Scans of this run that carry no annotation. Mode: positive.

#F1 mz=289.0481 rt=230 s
strong (>30%): 272.114 272.082 157.101 156.067

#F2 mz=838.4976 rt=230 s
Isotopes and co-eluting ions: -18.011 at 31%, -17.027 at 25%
strong (>30%): 820.469 653.540 184.072

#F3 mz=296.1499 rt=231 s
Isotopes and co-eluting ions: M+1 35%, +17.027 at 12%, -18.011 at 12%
strong (>30%): 172.867 46.063

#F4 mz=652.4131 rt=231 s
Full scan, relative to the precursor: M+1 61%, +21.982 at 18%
strong (>30%): 652.419 184.074
medium (5-30%): 635.347

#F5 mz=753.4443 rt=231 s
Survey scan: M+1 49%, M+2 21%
strong (>30%): 709.471 709.449 675.484 675.447 666.406 184.071
medium (5-30%): 666.460 666.377 616.385 184.090

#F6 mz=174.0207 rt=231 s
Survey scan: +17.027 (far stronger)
strong (>30%): 128.108 86.098 72.081 70.065 69.068 58.994 57.068 56.049 55.056 41.036

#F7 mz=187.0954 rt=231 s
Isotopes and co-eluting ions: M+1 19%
strong (>30%): 104.037 96.046 85.942 83.054 81.041 55.053

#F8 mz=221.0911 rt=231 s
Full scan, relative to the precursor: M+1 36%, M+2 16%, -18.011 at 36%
strong (>30%): 158.079 158.063 146.084 132.041 130.067
medium (5-30%): 107.085 106.071 94.060 69.072 67.054

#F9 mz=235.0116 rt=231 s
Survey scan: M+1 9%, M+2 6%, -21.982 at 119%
strong (>30%): 173.066 145.038 120.077 119.996 114.057 114.030 103.046 86.019 47.059 43.017

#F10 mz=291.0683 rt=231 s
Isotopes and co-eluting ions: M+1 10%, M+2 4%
strong (>30%): 159.032
medium (5-30%): 85.033

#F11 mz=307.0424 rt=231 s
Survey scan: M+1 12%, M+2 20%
strong (>30%): 159.025 132.101 123.041

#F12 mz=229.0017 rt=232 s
strong (>30%): 183.094
medium (5-30%): 142.061 139.023 126.945 126.039 115.962 98.958 81.066 72.050 56.965

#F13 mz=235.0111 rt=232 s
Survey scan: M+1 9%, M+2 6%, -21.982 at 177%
strong (>30%): 205.984 189.026 120.005 86.022 81.066 75.053 62.980 57.069 57.034 56.047

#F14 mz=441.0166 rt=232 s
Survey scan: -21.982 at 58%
strong (>30%): 411.992 395.028 250.984
medium (5-30%): 395.050 377.023 351.052 351.026 326.028 326.005

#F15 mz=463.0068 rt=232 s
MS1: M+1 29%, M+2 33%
strong (>30%): 250.984
medium (5-30%): 463.001 235.013
weak (<5%): 373.041 342.030 272.975 272.954 250.214

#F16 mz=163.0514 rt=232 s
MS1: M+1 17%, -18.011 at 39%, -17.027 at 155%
strong (>30%): 135.070 135.058 108.039 93.069 77.034 68.016 45.035 44.049

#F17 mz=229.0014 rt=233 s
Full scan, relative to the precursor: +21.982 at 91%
strong (>30%): 183.092
medium (5-30%): 164.999 146.060 115.965 115.956 111.054 98.959 74.937 57.933 56.963

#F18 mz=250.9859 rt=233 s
strong (>30%): 85.030
medium (5-30%): 216.115 144.097 72.080 59.044

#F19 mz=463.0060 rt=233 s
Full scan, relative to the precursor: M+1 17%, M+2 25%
strong (>30%): 250.986
medium (5-30%): 235.021 235.008
weak (<5%): 373.052 342.004 272.968 245.119 70.062

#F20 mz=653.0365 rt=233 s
strong (>30%): 463.001 462.971 441.023 371.014 184.073 133.084

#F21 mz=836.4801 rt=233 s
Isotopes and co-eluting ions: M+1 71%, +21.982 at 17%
strong (>30%): 836.486
medium (5-30%): 651.544 651.519 184.076 184.061
weak (<5%): 818.446 651.569

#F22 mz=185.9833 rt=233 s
strong (>30%): 70.064

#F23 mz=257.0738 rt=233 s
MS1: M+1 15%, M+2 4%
strong (>30%): 97.066

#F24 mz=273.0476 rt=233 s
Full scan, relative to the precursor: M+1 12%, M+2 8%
strong (>30%): 210.086 176.091 152.070 150.056 136.063 134.059 134.049 124.058

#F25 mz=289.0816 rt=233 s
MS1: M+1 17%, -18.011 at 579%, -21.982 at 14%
strong (>30%): 152.026

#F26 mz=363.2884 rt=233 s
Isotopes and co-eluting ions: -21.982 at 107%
strong (>30%): 184.071 135.073 121.099 117.066 109.102 107.083 95.081 88.018 69.066 67.051

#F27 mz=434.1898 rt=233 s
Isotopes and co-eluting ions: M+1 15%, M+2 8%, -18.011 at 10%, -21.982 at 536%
strong (>30%): 434.185 375.115 250.988 104.104
medium (5-30%): 251.122 227.095 184.067 146.973

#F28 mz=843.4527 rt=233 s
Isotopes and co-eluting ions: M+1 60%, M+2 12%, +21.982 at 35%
strong (>30%): 843.454
medium (5-30%): 653.005

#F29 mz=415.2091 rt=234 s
strong (>30%): 283.134 247.162 184.080 184.063 135.069 119.083 89.059 88.017

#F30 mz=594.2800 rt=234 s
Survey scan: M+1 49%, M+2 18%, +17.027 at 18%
strong (>30%): 208.000 184.070

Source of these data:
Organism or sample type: Homo sapiens
MS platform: ABI Sciex 6600 TripleTOF
This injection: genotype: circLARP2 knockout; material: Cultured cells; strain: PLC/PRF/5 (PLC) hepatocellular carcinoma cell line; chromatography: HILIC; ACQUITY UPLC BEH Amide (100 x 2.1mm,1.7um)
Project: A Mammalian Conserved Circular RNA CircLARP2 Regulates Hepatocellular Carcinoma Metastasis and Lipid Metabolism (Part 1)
